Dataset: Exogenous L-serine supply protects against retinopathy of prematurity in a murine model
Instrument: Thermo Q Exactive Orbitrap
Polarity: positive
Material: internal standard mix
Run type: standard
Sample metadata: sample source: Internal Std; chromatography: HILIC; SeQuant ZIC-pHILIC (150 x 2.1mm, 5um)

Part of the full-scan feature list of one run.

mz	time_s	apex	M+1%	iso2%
276.9199	737	4.4e4	-	-
318.9667	737	1.9e4	-	-
384.1140	737	7.5e3	-	-
276.1070	737	6.7e3	-	-
356.9517	737	6.2e3	-	-
145.0126	738	2.6e4	-	-
300.8907	741	2.7e4	-	-
198.0268	741	1.0e4	-	-
151.0113	741	9.7e3	-	-
456.8264	741	7.6e3	-	-
201.9967	741	7.4e3	-	-
299.2572	741	6.4e3	-	-
88.4665	741	6.1e3	-	-
129.0658	742	2.5e4	-	-
165.0482	742	2.3e4	-	-
380.8571	742	2.1e4	-	-
195.9675	742	1.0e4	-	-
415.8666	742	7.6e3	-	-
320.9557	742	7.2e3	-	-
142.0496	742	6.6e3	-	-
217.1288	742	6.6e3	-	-
418.9070	742	6.6e3	-	-
373.9104	742	6.2e3	-	-
396.8599	744	1.4e4	-	-
78.9847	744	7.3e3	-	-
278.9743	745	3.9e4	-	-
218.9835	745	3.7e4	-	-
145.0138	745	3.5e4	-	-
222.9791	745	3.4e4	-	-
132.0946	745	3.3e4	-	-
165.1259	745	3.3e4	-	-
275.9337	745	1.9e4	-	-
418.8417	745	1.3e4	-	-
420.8960	745	1.2e4	-	-
316.8647	745	1.1e4	-	-
293.0968	745	1.1e4	-	-
338.8756	745	1.1e4	-	-
362.9118	745	1.0e4	-	-
253.1467	745	1.0e4	-	-
255.9376	745	1.0e4	-	-
400.8967	745	8.1e3	-	-
318.8907	745	6.3e3	-	-
480.8627	745	6.2e3	-	-
430.8609	745	6.1e3	-	-
140.0816	745	6.1e3	-	-
316.8936	747	5.9e4	-	-
280.9633	747	5.4e4	-	-
340.9299	747	3.7e4	-	-
356.8859	747	2.2e4	-	-
305.0969	747	2.2e4	-	-
336.8930	747	2.2e4	-	-
380.9224	747	1.4e4	-	-
300.9562	747	1.2e4	-	-
440.8238	747	1.2e4	-	-
269.0231	747	7.4e3	-	-
118.0320	747	7.3e3	-	-
347.1440	747	7.3e3	-	-
396.8309	747	6.9e3	-	-
332.8838	747	6.7e3	-	-
69.8994	747	6.1e3	-	-
106.0527	747	6.1e3	-	-
278.9088	748	4.6e4	-	-
178.9578	748	1.3e4	-	-
358.8747	748	1.1e4	-	-
350.1548	748	1.1e4	-	-
187.0693	748	1.0e4	-	-
193.9874	748	8.9e3	-	-
327.0786	748	7.5e3	-	-
294.8828	748	6.6e3	-	-
472.8169	748	6.1e3	-	-
93.0451	749	2.6e4	-	-
117.0822	749	1.7e4	-	-
324.9271	749	1.2e4	-	-
394.8710	749	1.0e4	-	-
78.3647	749	6.9e3	-	-
118.0500	749	6.5e3	-	-
138.0910	749	6.1e3	-	-
100.0559	751	4.9e4	-	-
145.0138	751	3.5e4	-	-
217.1540	751	2.0e4	-	-
484.1150	751	8.9e3	-	-
354.8657	751	6.7e3	-	-
102.0715	752	4.6e4	-	-
117.0759	752	4.2e4	-	-
210.0965	752	3.3e4	-	-
95.0607	752	2.2e4	-	-
177.9571	752	1.1e4	-	-
144.0653	752	6.6e3	-	-
335.9003	752	6.1e3	-	-
83.0609	753	5.5e4	-	-
157.0734	753	1.3e4	-	-
118.0558	756	1.6e4	-	-
156.0408	756	1.3e4	-	-
88.0605	756	9.9e3	-	-
185.1167	756	6.8e3	-	-
160.1803	756	6.8e3	-	-
386.0460	757	3.5e4	-	-
120.0948	757	1.0e4	-	-
146.1171	757	7.5e3	-	-
522.0076	757	7.1e3	-	-
150.0546	757	6.2e3	-	-
89.1078	757	6.2e3	-	-
109.0538	759	3.1e4	-	-
165.1250	759	2.6e4	-	-
118.0663	759	1.4e4	-	-
442.0415	759	8.4e3	-	-
164.0906	760	4.1e4	-	-
88.0398	760	1.6e4	-	-
156.1117	760	1.2e4	-	-
87.0527	760	1.1e4	-	-
165.0481	761	2.7e4	-	-
278.1239	761	1.8e4	-	-
163.0610	763	7.4e3	-	-
235.1685	764	6.4e3	-	-
145.0129	766	3.2e4	-	-
132.0387	766	8.3e3	-	-
275.9242	766	7.3e3	-	-
84.7386	766	7.1e3	-	-
156.1491	766	6.7e3	-	-
78.3645	766	6.2e3	-	-
74.0719	767	2.0e4	-	-
261.0361	767	1.8e4	-	-
74.1084	767	1.0e4	-	-
279.2310	767	7.0e3	-	-
164.1359	767	6.2e3	-	-
154.0999	768	2.0e4	-	-
112.0394	768	9.0e3	-	-
244.1900	768	6.8e3	-	-
124.1120	768	6.6e3	-	-
164.1278	768	6.5e3	-	-
276.1070	768	6.2e3	-	-
133.0276	770	2.8e4	-	-
218.9741	770	2.4e4	-	-
118.0612	770	1.9e4	-	-
269.0232	770	1.3e4	-	-
285.0002	770	8.2e3	-	-
116.0108	770	8.2e3	-	-
388.3412	770	8.1e3	-	-
113.0347	770	6.6e3	-	-
356.9514	770	6.1e3	-	-
299.2573	770	6.1e3	-	-
137.9829	771	3.9e4	-	-
193.9875	771	2.0e4	-	-
158.9121	771	2.0e4	-	-
271.0264	771	9.4e3	-	-
260.0005	771	9.1e3	-	-
314.9046	771	8.1e3	-	-
400.8968	771	7.3e3	-	-
300.8811	771	6.1e3	-	-
127.0977	772	4.7e4	-	-
136.1025	772	1.9e4	-	-
177.9605	772	1.7e4	-	-
332.9151	772	8.8e3	-	-
349.8916	772	7.9e3	-	-
303.0106	772	7.1e3	-	-
192.0319	772	6.2e3	-	-
260.9638	774	4.4e4	-	-
236.9275	774	3.5e4	-	-
248.0209	774	3.3e4	-	-
144.9508	774	2.7e4	-	-
154.0561	774	2.4e4	-	-
252.9763	774	1.8e4	-	-
220.9152	774	1.5e4	-	-
338.9410	774	1.4e4	-	-
139.9876	774	7.2e3	-	-
116.0636	774	6.9e3	-	-
251.0403	774	6.4e3	-	-
248.9640	774	6.1e3	-	-
262.8870	775	2.5e4	-	-
292.9411	775	1.9e4	-	-
278.8610	775	1.7e4	-	-
138.0547	775	8.6e3	-	-
366.9084	775	8.4e3	-	-
224.9874	775	7.8e3	-	-
297.8965	775	7.7e3	-	-
195.0870	775	6.4e3	-	-
379.2369	775	6.1e3	-	-
105.9536	776	5.0e4	-	-
257.9317	776	9.9e3	-	-
74.0854	776	9.8e3	-	-
508.0020	776	9.5e3	-	-
433.3302	776	6.7e3	-	-
318.8917	779	1.4e4	-	-
164.9201	779	1.3e4	-	-
171.0872	779	6.3e3	-	-
283.9567	780	2.0e4	-	-
318.9667	780	1.3e4	-	-
308.0903	780	8.3e3	-	-
204.0861	780	7.5e3	-	-
324.0055	782	8.4e3	-	-
159.0468	782	6.7e3	-	-
191.0728	783	7.9e3	-	-
142.0566	783	7.2e3	-	-
176.0912	783	6.9e3	-	-
156.1115	783	6.3e3	-	-
330.0760	783	6.3e3	-	-
299.9691	784	2.1e4	-	-
201.9635	784	1.2e4	-	-
402.9778	784	6.3e3	-	-
125.0960	784	6.1e3	-	-
185.9897	786	3.2e4	-	-
220.9992	786	1.7e4	-	-
367.0477	786	1.3e4	-	-
355.0180	786	1.0e4	-	-
343.9329	786	9.3e3	-	-
257.9586	786	8.4e3	-	-
343.0112	787	5.0e4	-	-
244.0393	787	4.5e4	-	-
105.9536	787	4.3e4	-	-
305.0265	787	3.5e4	-	-
364.9930	787	2.0e4	-	-
179.9817	787	1.8e4	-	-
297.9800	787	1.4e4	-	-
322.0164	787	1.2e4	-	-
444.9595	787	9.8e3	-	-
75.0762	787	9.5e3	-	-
266.0211	787	9.1e3	-	-
466.0202	787	7.2e3	-	-
744.0819	787	7.0e3	-	-
381.9176	787	7.0e3	-	-
120.9661	789	3.4e4	-	-
321.9510	789	2.8e4	-	-
113.0711	789	1.7e4	-	-
422.9773	789	9.5e3	-	-
115.0867	789	8.3e3	-	-
299.9310	789	7.9e3	-	-
241.9848	790	5.9e4	-	-
120.0819	790	1.3e4	-	-
263.9667	790	9.1e3	-	-
389.1312	790	6.7e3	-	-
141.9953	790	6.2e3	-	-
69.0341	791	1.8e4	-	-
266.1225	791	8.6e3	-	-
177.9571	791	8.2e3	-	-
345.9875	791	8.1e3	-	-
283.9663	791	7.4e3	-	-
124.9374	791	7.2e3	-	-
78.3646	791	6.1e3	-	-
88.1125	794	2.4e4	-	-
146.9475	794	1.4e4	-	-
381.0785	794	1.1e4	-	-
267.1079	794	6.6e3	-	-
275.9337	794	6.1e3	-	-
365.1044	796	4.8e4	15	-
353.9353	796	7.8e3	-	-
388.3410	796	6.9e3	-	-
227.1132	796	6.5e3	-	-
244.0921	796	6.1e3	-	-
128.0817	797	1.4e4	-	-
125.0821	797	1.2e4	-	-
431.1012	800	2.0e4	-	-
449.0760	800	1.5e4	-	-
178.9578	800	6.7e3	-	-
73.0654	801	6.9e3	-	-
73.0766	801	6.8e3	-	-
300.8908	805	1.6e4	-	-
296.9607	805	6.3e3	-	-
216.0347	805	6.1e3	-	-
291.1290	806	5.3e4	-	-
144.9506	806	2.9e4	-	-
310.1307	806	1.9e4	-	-
240.9896	809	2.2e4	-	-
218.9836	811	3.0e4	-	-
421.1020	811	8.3e3	-	-
144.0653	811	6.4e3	-	-
360.8575	811	6.1e3	-	-
142.9479	812	5.6e4	-	-
262.9061	812	8.5e3	-	-
215.1748	812	7.4e3	-	-
276.1658	812	6.3e3	-	-
289.1610	813	6.9e3	-	-
286.1128	815	8.2e3	-	-
97.0651	815	7.0e3	-	-
159.1124	815	6.9e3	-	-
185.1167	815	6.8e3	-	-
433.3303	815	6.5e3	-	-
307.5841	818	5.8e4	-	-
308.0799	818	2.7e4	-	-
304.1606	818	1.4e4	-	-
263.0494	818	1.3e4	-	-
439.1412	818	1.3e4	-	-
651.1140	818	1.2e4	-	-
204.0431	818	6.8e3	-	-
244.2011	818	6.2e3	-	-
326.0556	819	3.0e4	-	-
144.9495	819	2.5e4	-	-
657.1212	819	1.7e4	-	-
484.1156	819	1.1e4	-	-
109.0762	819	9.2e3	-	-
105.9536	820	4.6e4	-	-
199.1422	820	3.1e4	-	-
340.0269	820	2.2e4	-	-
286.0861	820	1.5e4	-	-
363.9976	820	7.1e3	-	-
206.0547	822	5.2e4	-	-
246.1553	822	3.3e4	-	-
145.0131	822	3.0e4	-	-
124.9998	822	2.8e4	-	-
185.0700	822	9.2e3	-	-
116.0636	822	9.1e3	-	-
222.0285	822	8.8e3	-	-
97.0400	822	7.1e3	-	-
284.0316	823	1.2e4	-	-
203.0519	825	1.4e4	-	-
74.1085	825	9.5e3	-	-
250.0856	825	6.4e3	-	-
227.1132	826	5.7e4	-	-
99.0920	826	7.0e3	-	-
124.1120	826	6.1e3	-	-
99.0808	827	6.4e3	-	-
130.0974	827	6.2e3	-	-
184.0282	829	1.9e4	-	-
444.0308	830	5.5e4	15	-
223.0740	830	4.3e4	-	-
466.0128	830	1.6e4	-	-
290.1450	830	7.4e3	-	-
261.0299	830	7.1e3	-	-
194.1017	830	6.7e3	-	-
164.9201	830	6.6e3	-	-
73.0654	830	6.5e3	-	-
165.0495	830	6.2e3	-	-
243.0733	831	2.3e4	-	-
245.0559	831	1.7e4	-	-
184.1190	831	1.2e4	-	-
225.1954	831	6.6e3	-	-
203.1384	833	7.2e3	-	-
265.0552	836	8.9e3	-	-
215.0156	837	4.5e4	-	-
169.1331	837	6.8e3	-	-
144.9504	838	2.8e4	-	-
146.9477	838	1.3e4	-	-
262.1502	838	9.9e3	-	-
145.0969	838	7.6e3	-	-
292.1203	838	6.4e3	-	-
158.9216	840	8.7e3	-	-
279.1007	840	6.3e3	-	-
236.9974	841	1.1e4	-	-
527.1571	841	6.7e3	-	-
400.1471	842	3.8e4	-	-
144.9508	842	2.8e4	-	-
218.1493	842	2.7e4	-	-
288.2022	842	7.8e3	-	-
220.9248	844	5.6e4	-	-
330.0599	844	1.8e4	-	-
298.0960	844	1.2e4	-	-
352.0419	844	9.5e3	-	-
78.3643	844	6.4e3	-	-
375.1177	845	8.4e3	-	-
262.9061	845	8.1e3	-	-
331.0631	845	6.9e3	-	-
295.0230	845	6.7e3	-	-
250.0927	847	2.6e4	-	-
232.1397	847	2.0e4	-	-
217.9495	847	1.6e4	-	-
313.0333	847	1.3e4	-	-
401.1394	847	1.1e4	-	-
285.0069	847	6.6e3	-	-
865.2904	848	6.3e3	-	-
145.1332	849	8.8e3	-	-
232.1649	849	8.5e3	-	-
105.9536	851	4.1e4	-	-
235.1686	851	6.3e3	-	-
107.0857	852	7.0e3	-	-
134.0810	852	6.6e3	-	-
276.1546	854	1.9e4	-	-
122.0964	854	1.7e4	-	-
221.8967	854	7.0e3	-	-
340.8834	854	6.2e3	-	-
105.9536	855	4.5e4	-	-
225.0975	855	1.7e4	-	-
151.1188	855	1.2e4	-	-
188.1752	855	8.4e3	-	-
129.0657	855	6.2e3	-	-
371.6035	856	1.7e4	49	-
742.2017	856	9.2e3	-	-
353.9352	858	6.4e3	-	-
195.9676	859	9.3e3	-	-
169.1422	860	1.8e4	-	-
260.9638	860	6.1e3	-	-
180.9034	862	8.9e3	-	-
254.1604	862	7.0e3	-	-
135.1166	863	6.1e3	-	-
164.9297	865	1.8e4	-	-
236.8986	866	1.4e4	-	-
112.0395	866	6.7e3	-	-
145.0130	867	2.7e4	-	-
74.1085	867	1.1e4	-	-
184.1803	867	6.2e3	-	-
129.1021	869	4.4e4	-	-
84.7358	869	7.1e3	-	-
75.0558	869	6.4e3	-	-
93.0451	870	6.3e3	-	-
73.0654	871	6.5e3	-	-
112.0952	871	6.4e3	-	-
242.9066	873	7.3e3	-	-
264.0365	874	6.5e3	-	-
207.1585	876	6.3e3	-	-
74.0854	877	9.9e3	-	-
138.0911	877	8.0e3	-	-
200.0578	877	6.8e3	-	-
